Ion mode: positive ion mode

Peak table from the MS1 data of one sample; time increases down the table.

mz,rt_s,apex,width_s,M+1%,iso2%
537.477,969,2.8e1,3,-,-
678.613,969,2.6e1,3,-,-
541.512,969,2.2e1,13,-,-
113.020,969,2.2e1,9,-,-
142.995,969,1.5e1,4,-,-
485.464,969,1.3e1,4,-,-
143.965,969,3.4e1,7,-,-
659.607,969,2.2e1,9,-,-
549.489,969,2.1e1,4,-,-
698.608,969,1.7e1,4,-,-
553.509,970,3.0e1,5,-,-
100.019,970,1.5e1,2,-,-
659.565,970,1.5e1,5,-,-
536.488,970,4.8e1,4,-,-
574.498,970,4.7e1,10,-,-
413.255,970,3.8e1,14,-,-
508.452,970,3.1e1,7,-,-
498.471,970,2.5e1,8,-,-
112.521,970,2.3e1,2,-,-
515.299,970,1.2e1,3,-,-
105.964,970,1.1e1,4,-,-
185.117,970,1.0e1,3,-,-
337.310,971,3.3e1,2,-,-
223.985,971,2.6e1,13,-,-
506.444,971,2.0e1,10,-,-
284.286,971,1.6e1,9,-,-
147.931,971,8.1e0,3,-,-
140.997,971,4.3e1,7,-,-
572.491,971,2.7e1,6,-,-
688.632,971,2.6e1,3,-,-
338.327,971,2.6e1,9,-,-
397.274,971,2.2e1,11,-,-
136.026,971,1.5e1,23,-,-
714.648,971,1.5e1,7,-,-
660.604,972,3.5e1,8,-,-
565.523,972,3.4e1,7,-,-
674.613,972,3.4e1,7,-,-
542.529,972,2.9e1,4,-,-
642.560,972,2.4e1,3,-,-
551.510,972,2.7e1,4,-,-
